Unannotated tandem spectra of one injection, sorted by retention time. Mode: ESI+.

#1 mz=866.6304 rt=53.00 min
[186.126, 5]|[523.921, 23]|[597.602, 17]|[725.802, 100]|[806.688, 47]|[809.574, 12]|[849.292, 22]

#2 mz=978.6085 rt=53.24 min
[304.308, 19]|[326.124, 62]|[328.143, 23]|[355.118, 17]|[376.277, 59]|[404.119, 17]|[485.480, 40]|[504.450, 24]|[520.476, 11]|[521.561, 15]|[527.640, 37]|[558.871, 21]|[633.418, 33]|[834.994, 55]|[921.024, 43]|[942.599, 27]|[961.688, 100]

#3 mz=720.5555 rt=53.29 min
[184.021, 100]|[184.990, 19]|[186.038, 7]|[363.384, 2]|[541.671, 2]|[576.669, 1]|[578.672, 1]|[579.630, 16]

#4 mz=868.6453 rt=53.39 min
[504.691, 9]|[546.368, 8]|[554.180, 11]|[602.441, 7]|[649.604, 7]|[674.726, 5]|[685.660, 6]|[727.524, 100]|[728.376, 5]|[770.665, 21]|[771.968, 10]|[786.698, 8]|[788.778, 6]|[790.683, 8]|[798.619, 8]|[808.889, 6]|[809.586, 21]|[850.722, 13]

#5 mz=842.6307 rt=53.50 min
[184.148, 1]|[655.602, 6]|[656.625, 20]|[657.616, 100]|[700.917, 3]|[701.679, 19]|[744.533, 3]|[755.758, 1]|[783.547, 7]|[784.694, 4]|[824.553, 2]

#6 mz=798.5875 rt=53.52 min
[183.978, 100]|[184.980, 27]|[185.975, 10]|[511.512, 2]|[512.451, 2]

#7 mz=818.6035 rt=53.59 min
[184.010, 100]|[434.527, 1]|[508.490, 3]|[635.575, 14]|[676.659, 1]|[677.777, 6]|[720.795, 1]|[759.592, 77]|[760.487, 1]

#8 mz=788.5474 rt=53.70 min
[183.989, 1]|[262.318, 1]|[350.287, 1]|[368.332, 1]|[504.416, 1]|[603.587, 13]|[647.665, 90]|[649.669, 2]|[651.796, 2]|[665.674, 6]|[690.660, 1]|[729.623, 37]|[745.574, 100]|[746.727, 4]

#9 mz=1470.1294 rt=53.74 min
[734.752, 81]|[735.654, 100]|[736.612, 25]|[737.600, 2]|[748.688, 12]|[749.677, 16]|[750.666, 4]|[820.726, 2]|[917.723, 4]|[918.695, 6]|[919.736, 2]|[1410.197, 4]|[1411.229, 3]

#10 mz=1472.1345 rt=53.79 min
[98.984, 2]|[104.107, 1]|[124.999, 5]|[184.073, 100]|[185.076, 21]|[186.077, 11]|[187.081, 1]|[198.088, 2]|[735.571, 1]|[736.574, 2]|[737.576, 1]

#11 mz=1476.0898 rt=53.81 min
[681.831, 17]|[734.708, 100]|[735.748, 27]|[737.496, 77]|[738.617, 17]|[739.729, 16]|[740.730, 15]|[742.120, 33]|[742.787, 26]|[748.703, 10]|[751.562, 9]|[754.625, 7]|[756.681, 41]|[922.627, 17]|[925.435, 8]|[1411.136, 13]|[1416.271, 9]|[1417.479, 9]

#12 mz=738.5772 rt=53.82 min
[104.107, 1]|[124.999, 4]|[127.004, 1]|[184.073, 100]|[185.076, 40]|[186.077, 42]|[187.081, 9]|[188.082, 1]

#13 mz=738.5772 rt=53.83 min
[184.008, 100]|[185.060, 14]|[186.000, 25]|[187.135, 3]|[482.166, 2]

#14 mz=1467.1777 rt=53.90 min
[714.880, 9]|[731.637, 20]|[732.606, 43]|[733.645, 13]|[734.588, 100]|[735.717, 65]|[736.768, 10]|[748.667, 2]|[750.072, 9]|[817.710, 4]|[917.601, 76]|[918.749, 98]|[919.822, 48]

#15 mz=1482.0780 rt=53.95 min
[734.796, 53]|[735.751, 66]|[736.729, 15]|[746.011, 44]|[746.781, 58]|[747.797, 69]|[748.749, 40]|[749.710, 25]|[750.686, 17]|[760.771, 36]|[814.792, 12]|[858.399, 8]|[930.740, 10]|[984.985, 10]|[985.979, 19]|[1113.951, 100]|[1114.748, 59]|[1423.259, 15]

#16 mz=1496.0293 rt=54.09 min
[364.283, 8]|[734.648, 52]|[735.644, 92]|[736.647, 64]|[737.586, 7]|[748.593, 32]|[749.641, 29]|[750.665, 9]|[760.604, 51]|[761.601, 100]|[762.659, 77]|[763.681, 8]|[774.760, 8]|[775.682, 15]|[776.728, 12]|[918.760, 6]|[944.669, 6]|[1437.190, 11]

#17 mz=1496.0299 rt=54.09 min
[734.661, 87]|[735.659, 85]|[736.610, 15]|[748.631, 20]|[749.695, 13]|[750.621, 3]|[760.656, 80]|[761.669, 100]|[762.660, 19]|[774.666, 11]|[775.674, 13]|[776.647, 2]|[917.778, 4]|[918.739, 7]|[943.766, 5]|[944.751, 9]|[1436.248, 7]|[1437.322, 3]

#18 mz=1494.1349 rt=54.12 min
[731.682, 4]|[732.719, 4]|[734.624, 96]|[735.767, 2]|[748.716, 14]|[760.623, 100]|[761.669, 8]|[762.727, 3]|[774.758, 15]|[845.910, 2]|[858.670, 1]|[917.794, 7]|[943.760, 8]|[944.795, 5]|[945.768, 6]|[946.760, 2]|[1435.203, 6]

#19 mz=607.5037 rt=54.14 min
[159.206, 17]|[171.171, 9]|[199.115, 27]|[215.198, 14]|[269.241, 9]|[279.252, 100]|[280.199, 6]|[305.300, 9]|[329.312, 13]|[335.275, 13]|[421.335, 5]|[515.290, 13]|[533.674, 10]|[549.768, 18]|[589.565, 49]

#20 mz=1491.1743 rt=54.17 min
[713.702, 2]|[731.665, 52]|[732.674, 19]|[745.674, 4]|[746.686, 1]|[760.653, 72]|[761.654, 28]|[774.702, 10]|[775.674, 2]|[845.796, 1]|[863.717, 2]|[864.803, 1]|[884.701, 2]|[914.707, 2]|[943.712, 100]|[944.710, 46]|[1432.293, 1]

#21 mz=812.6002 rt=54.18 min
[183.989, 100]|[185.018, 24]|[186.091, 15]|[497.385, 2]|[573.515, 1]|[574.490, 1]

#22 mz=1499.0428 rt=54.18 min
[98.984, 1]|[104.106, 1]|[124.999, 4]|[184.073, 100]|[185.076, 21]|[186.077, 11]|[187.081, 1]|[198.087, 1]|[1298.199, 1]

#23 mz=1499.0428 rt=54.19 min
[734.623, 26]|[735.650, 64]|[736.645, 100]|[737.611, 86]|[738.674, 31]|[749.614, 17]|[750.676, 21]|[751.673, 11]|[760.651, 23]|[761.620, 72]|[762.745, 92]|[763.705, 82]|[764.690, 36]|[768.835, 16]|[776.725, 24]|[777.673, 15]|[951.712, 12]|[1439.316, 14]

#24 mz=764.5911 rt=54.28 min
[98.984, 2]|[104.107, 1]|[124.999, 8]|[126.003, 1]|[127.004, 3]|[184.073, 100]|[185.076, 43]|[186.077, 43]|[187.080, 10]|[188.082, 1]

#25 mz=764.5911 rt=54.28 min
[184.040, 100]|[185.063, 55]|[186.031, 40]|[186.911, 5]|[508.736, 4]|[523.618, 12]|[623.689, 9]|[666.780, 4]|[691.619, 4]

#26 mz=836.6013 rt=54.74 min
[184.038, 100]|[185.049, 17]|[186.041, 7]|[651.611, 17]

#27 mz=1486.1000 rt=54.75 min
[734.526, 2]|[736.785, 2]|[760.699, 27]|[761.653, 100]|[762.636, 72]

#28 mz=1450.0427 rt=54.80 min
[361.445, 18]|[362.365, 35]|[364.219, 73]|[365.166, 38]|[485.173, 36]|[583.445, 5]|[676.542, 5]|[724.381, 25]|[725.865, 100]|[726.718, 62]|[786.648, 4]|[947.293, 27]|[1089.964, 11]|[1363.003, 6]

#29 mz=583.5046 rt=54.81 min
[171.176, 30]|[229.246, 100]|[269.336, 9]|[277.245, 59]|[277.895, 38]|[285.090, 30]|[305.260, 53]|[327.258, 14]|[415.368, 32]|[437.533, 42]|[491.588, 54]|[501.373, 12]|[509.581, 72]|[565.675, 77]

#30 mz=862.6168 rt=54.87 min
[184.018, 100]|[185.129, 10]|[186.080, 8]|[208.091, 5]|[532.609, 11]|[651.714, 8]|[676.391, 5]|[677.741, 23]|[678.404, 6]|[838.984, 9]

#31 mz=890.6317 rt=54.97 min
[222.049, 2]|[292.177, 22]|[339.298, 1]|[651.652, 40]|[705.707, 65]|[706.464, 2]|[749.654, 17]|[767.702, 4]|[771.796, 1]|[792.783, 19]|[808.583, 100]|[847.578, 40]|[848.524, 2]|[872.766, 50]|[873.772, 2]

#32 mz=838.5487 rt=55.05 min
[183.966, 14]|[185.039, 2]|[208.052, 1]|[341.330, 2]|[343.320, 1]|[387.385, 2]|[390.258, 2]|[459.332, 1]|[491.368, 1]|[569.602, 1]|[639.607, 5]|[651.657, 5]|[652.654, 17]|[653.574, 100]|[740.611, 7]|[751.646, 5]|[779.735, 1]|[820.591, 3]

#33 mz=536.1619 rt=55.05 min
[147.065, 2]|[149.045, 66]|[167.055, 20]|[221.084, 13]|[223.063, 9]|[225.043, 10]|[239.095, 7]|[281.051, 66]|[283.030, 3]|[285.009, 2]|[299.061, 100]|[324.986, 2]|[326.965, 6]|[341.017, 7]|[344.976, 38]|[355.069, 3]|[359.028, 14]|[415.036, 14]

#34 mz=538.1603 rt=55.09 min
[149.044, 91]|[150.043, 10]|[151.041, 26]|[167.055, 23]|[221.083, 13]|[223.065, 12]|[281.050, 61]|[282.051, 27]|[283.047, 64]|[299.061, 90]|[300.061, 38]|[301.058, 100]|[344.974, 13]|[346.973, 30]|[361.025, 23]|[415.035, 11]|[416.035, 12]|[417.033, 75]

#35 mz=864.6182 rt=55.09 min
[133.988, 2]|[184.073, 100]|[185.076, 18]|[186.077, 12]|[207.998, 5]|[250.970, 3]|[262.050, 10]|[443.029, 2]|[488.440, 3]|[511.593, 3]|[679.566, 4]|[709.974, 3]|[740.916, 2]

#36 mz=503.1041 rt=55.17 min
[91.058, 1]|[147.065, 2]|[149.044, 100]|[167.055, 29]|[221.084, 15]|[225.042, 2]|[239.094, 8]|[265.019, 1]|[281.050, 40]|[283.030, 4]|[299.061, 60]|[324.985, 3]|[326.964, 6]|[341.017, 5]|[344.975, 43]|[359.027, 9]|[415.037, 4]

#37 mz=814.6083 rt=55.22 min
[98.984, 2]|[104.107, 1]|[124.999, 8]|[127.004, 2]|[184.073, 100]|[185.076, 40]|[186.077, 39]|[187.081, 7]|[188.082, 1]

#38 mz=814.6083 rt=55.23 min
[184.017, 100]|[185.044, 48]|[186.001, 46]|[187.161, 5]|[445.177, 1]|[525.369, 2]|[527.699, 2]|[528.575, 5]|[547.446, 1]|[629.774, 6]|[631.419, 1]|[673.525, 4]|[716.552, 2]|[754.694, 1]|[755.766, 1]|[771.442, 2]

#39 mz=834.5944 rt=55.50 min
[184.059, 100]|[185.101, 5]|[186.991, 2]|[549.103, 3]|[550.455, 4]|[574.778, 5]|[649.840, 10]|[650.556, 11]|[651.776, 47]|[653.065, 4]|[673.035, 3]|[736.685, 5]|[762.727, 3]|[773.630, 2]|[775.603, 79]

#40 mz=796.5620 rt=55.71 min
[160.026, 1]|[184.081, 3]|[352.322, 2]|[490.505, 2]|[604.634, 2]|[616.668, 73]|[618.779, 6]|[634.728, 30]|[652.640, 6]|[653.635, 25]|[654.695, 12]|[655.636, 100]|[656.508, 4]|[737.533, 4]

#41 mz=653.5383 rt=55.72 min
[142.993, 10]|[159.056, 10]|[169.029, 11]|[171.013, 13]|[183.060, 10]|[184.109, 10]|[185.089, 9]|[187.083, 9]|[199.065, 10]|[201.107, 10]|[211.085, 9]|[239.228, 10]|[267.193, 14]|[268.224, 13]|[341.374, 61]|[342.331, 100]|[343.247, 52]|[368.283, 14]

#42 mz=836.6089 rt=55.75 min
[184.094, 100]|[487.186, 2]|[524.214, 3]|[526.516, 6]|[550.626, 6]|[552.445, 4]|[651.549, 2]

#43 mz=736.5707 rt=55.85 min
[184.047, 100]|[185.150, 4]|[186.185, 29]|[636.583, 19]|[718.919, 22]

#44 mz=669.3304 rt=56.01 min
[277.236, 10]|[283.202, 2]|[295.259, 81]|[296.105, 1]|[312.332, 2]|[339.995, 21]|[650.297, 4]|[652.203, 100]|[652.952, 2]

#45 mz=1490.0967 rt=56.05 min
[603.597, 72]|[604.583, 100]|[605.570, 56]|[744.596, 51]|[745.603, 81]|[746.583, 41]|[1349.251, 2]

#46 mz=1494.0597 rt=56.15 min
[718.701, 9]|[719.727, 6]|[720.672, 100]|[732.704, 3]|[733.578, 2]|[734.622, 12]|[748.700, 2]|[760.745, 5]|[774.684, 73]|[775.731, 12]|[776.578, 4]|[788.690, 14]|[789.835, 2]|[902.899, 2]|[903.814, 3]|[957.774, 11]|[958.763, 2]|[1435.301, 7]

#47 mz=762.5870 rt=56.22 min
[184.075, 22]|[185.047, 5]|[186.070, 7]|[262.303, 26]|[264.318, 2]|[282.218, 2]|[331.285, 3]|[340.129, 4]|[378.305, 13]|[442.710, 1]|[510.185, 2]|[538.371, 4]|[570.634, 5]|[582.727, 100]|[584.680, 9]|[600.710, 18]|[636.770, 2]|[718.375, 3]

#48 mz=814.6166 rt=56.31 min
[184.007, 100]|[184.985, 25]|[186.032, 9]|[506.277, 1]|[523.539, 2]|[530.352, 1]|[574.302, 2]|[629.695, 3]|[652.755, 1]|[673.673, 18]|[691.624, 1]|[771.661, 28]|[796.763, 2]

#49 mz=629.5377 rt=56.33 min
[203.156, 4]|[204.128, 3]|[269.225, 3]|[270.201, 6]|[271.277, 2]|[326.335, 1]|[340.371, 1]|[341.273, 54]|[342.320, 100]|[343.294, 61]|[344.270, 2]|[345.207, 2]|[396.396, 2]|[397.416, 2]

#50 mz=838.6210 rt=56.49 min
[184.065, 100]|[185.004, 11]|[478.275, 8]|[516.691, 6]|[526.419, 2]|[631.581, 2]|[653.699, 2]|[779.613, 6]

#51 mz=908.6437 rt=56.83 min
[253.203, 34]|[471.560, 17]|[526.331, 16]|[570.398, 57]|[625.373, 45]|[648.570, 46]|[677.597, 14]|[699.693, 51]|[757.979, 78]|[788.885, 15]|[824.547, 30]|[845.983, 12]|[849.771, 27]|[852.612, 97]|[854.978, 78]|[864.904, 83]|[879.718, 35]|[890.824, 100]

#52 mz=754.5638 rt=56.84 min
[183.084, 4]|[358.272, 5]|[364.422, 72]|[365.376, 30]|[366.442, 5]|[390.370, 17]|[456.436, 3]|[469.753, 16]|[497.476, 9]|[574.717, 8]|[601.599, 3]|[613.609, 8]|[657.888, 7]|[694.648, 44]|[727.014, 3]|[735.661, 100]|[736.703, 7]|[737.761, 2]

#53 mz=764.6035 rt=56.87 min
[184.000, 100]|[184.993, 28]|[186.061, 11]

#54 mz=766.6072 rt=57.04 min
[125.000, 4]|[127.004, 1]|[184.073, 100]|[185.077, 41]|[186.077, 42]|[187.081, 9]|[188.081, 2]

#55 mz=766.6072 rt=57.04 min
[168.066, 1]|[184.016, 100]|[184.989, 49]|[185.979, 53]|[187.022, 13]|[480.535, 3]|[525.533, 3]|[528.718, 2]|[583.625, 2]|[586.049, 2]|[593.731, 2]|[625.516, 6]|[626.568, 2]|[723.759, 5]

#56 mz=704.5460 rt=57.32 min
[314.213, 12]|[339.338, 10]|[340.306, 14]|[341.355, 22]|[365.388, 66]|[366.297, 42]|[390.290, 26]|[391.341, 100]|[392.684, 35]|[563.691, 65]|[686.857, 43]

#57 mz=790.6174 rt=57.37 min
[184.020, 100]|[184.981, 28]|[185.970, 12]|[526.514, 1]

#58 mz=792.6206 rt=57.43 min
[98.984, 1]|[104.106, 1]|[120.966, 1]|[125.000, 6]|[127.004, 3]|[184.073, 100]|[185.077, 36]|[186.077, 40]|[187.081, 8]|[188.080, 1]|[436.199, 1]

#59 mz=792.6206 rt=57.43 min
[184.055, 74]|[185.061, 42]|[186.021, 45]|[187.074, 17]|[188.176, 5]|[293.244, 2]|[354.379, 5]|[401.431, 2]|[506.445, 1]|[508.175, 4]|[527.365, 2]|[605.471, 2]|[607.859, 3]|[612.971, 2]|[651.598, 100]|[749.632, 12]

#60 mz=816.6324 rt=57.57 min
[184.060, 100]|[185.149, 24]|[186.037, 22]|[368.168, 11]|[494.527, 3]|[505.410, 2]|[631.667, 5]|[635.522, 6]|[675.641, 30]|[693.673, 6]|[736.902, 4]|[773.586, 76]|[774.385, 21]|[798.544, 7]|[800.947, 3]

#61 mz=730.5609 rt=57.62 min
[339.296, 13]|[340.266, 21]|[341.255, 11]|[390.298, 67]|[391.276, 100]|[392.269, 55]|[589.607, 10]|[711.625, 8]|[712.628, 25]

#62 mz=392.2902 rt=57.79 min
[294.315, 100]|[295.319, 16]|[392.292, 56]

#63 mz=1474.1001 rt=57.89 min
[362.408, 19]|[392.298, 60]|[579.661, 88]|[580.686, 100]|[581.599, 86]|[588.679, 12]|[611.627, 11]|[682.368, 17]|[721.077, 39]|[721.714, 24]|[722.769, 44]|[746.010, 14]|[752.862, 45]|[753.592, 99]|[754.700, 62]|[970.958, 12]|[971.960, 30]|[972.980, 25]

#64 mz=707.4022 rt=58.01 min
[183.968, 20]|[237.282, 11]|[249.294, 7]|[307.336, 6]|[333.365, 25]|[338.357, 17]|[351.367, 100]|[377.268, 11]|[442.357, 17]|[587.853, 5]|[609.521, 29]|[625.602, 11]|[670.669, 19]|[688.711, 9]|[690.436, 69]

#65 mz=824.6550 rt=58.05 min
[183.909, 6]|[588.756, 4]|[632.649, 3]|[643.728, 3]|[644.781, 100]|[647.019, 8]|[662.704, 49]|[752.869, 1]|[781.644, 6]|[806.733, 7]

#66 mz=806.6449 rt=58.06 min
[95.085, 4]|[109.101, 3]|[121.101, 3]|[123.116, 2]|[135.116, 2]|[184.073, 64]|[250.252, 9]|[252.268, 16]|[262.252, 53]|[264.268, 100]|[266.284, 3]|[280.263, 5]|[282.278, 11]|[598.588, 2]|[614.585, 3]|[626.585, 16]|[628.601, 7]|[644.596, 3]

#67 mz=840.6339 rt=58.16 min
[184.035, 100]|[185.079, 14]|[186.124, 5]|[504.598, 1]|[508.364, 1]|[553.430, 1]|[556.299, 4]|[557.395, 1]|[576.709, 1]|[620.575, 1]|[655.646, 39]|[657.460, 2]|[676.882, 1]|[742.727, 2]|[764.854, 11]|[782.938, 4]|[797.385, 1]|[822.877, 2]

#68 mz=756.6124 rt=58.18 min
[269.242, 6]|[436.197, 7]|[472.156, 16]|[487.397, 19]|[575.727, 37]|[576.750, 24]|[577.608, 11]|[613.728, 18]|[614.560, 18]|[615.696, 65]|[632.583, 9]|[657.597, 24]|[658.705, 6]|[659.568, 11]|[697.505, 100]|[713.711, 13]|[737.766, 28]|[738.743, 52]

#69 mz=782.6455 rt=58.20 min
[125.000, 2]|[146.981, 3]|[184.073, 100]|[250.252, 2]|[251.256, 2]|[262.252, 11]|[263.255, 11]|[264.258, 3]|[577.518, 1]|[599.498, 1]|[602.576, 2]|[604.594, 1]

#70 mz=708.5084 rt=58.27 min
[439.204, 2]|[440.207, 3]|[495.265, 26]|[496.268, 51]|[551.327, 34]|[552.330, 100]|[607.389, 14]|[608.392, 77]|[664.455, 21]

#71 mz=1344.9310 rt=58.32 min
[463.288, 9]|[663.496, 9]|[664.697, 7]|[719.314, 4]|[722.485, 10]|[816.344, 11]|[855.536, 11]|[1060.858, 11]|[1064.996, 13]|[1213.131, 11]|[1271.050, 15]|[1302.071, 14]|[1315.769, 14]|[1327.792, 100]

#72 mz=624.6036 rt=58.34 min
[145.019, 34]|[158.094, 18]|[187.232, 62]|[199.138, 65]|[211.040, 51]|[252.305, 21]|[265.250, 60]|[314.274, 47]|[332.308, 65]|[336.211, 100]|[377.776, 45]|[483.424, 32]|[568.402, 27]|[588.615, 57]|[606.776, 46]

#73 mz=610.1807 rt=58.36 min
[149.045, 17]|[167.055, 5]|[221.084, 28]|[225.042, 3]|[239.094, 14]|[266.998, 2]|[268.978, 2]|[281.051, 13]|[285.009, 29]|[299.061, 21]|[344.976, 5]|[355.069, 100]|[359.028, 1]|[373.079, 2]|[400.984, 10]|[415.035, 9]|[418.994, 7]|[489.054, 2]

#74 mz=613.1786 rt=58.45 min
[149.044, 31]|[221.084, 32]|[222.084, 21]|[223.081, 19]|[239.094, 18]|[282.050, 13]|[285.009, 25]|[286.009, 24]|[287.006, 24]|[288.007, 17]|[299.061, 15]|[300.061, 20]|[301.059, 16]|[302.058, 12]|[355.069, 40]|[356.069, 79]|[357.067, 88]|[358.067, 100]

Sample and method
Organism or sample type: Mus musculus
Acquired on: LTQ Orbitrap Velos
This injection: treatment: mock (PBS); time: 2 days; extract: MPLEx chloroform/methanol, lipid phase; strain: C57BL/6J; method: LC-MS/MS lipidomics, positive mode, C18 150 mm; material: brain cortex
Project: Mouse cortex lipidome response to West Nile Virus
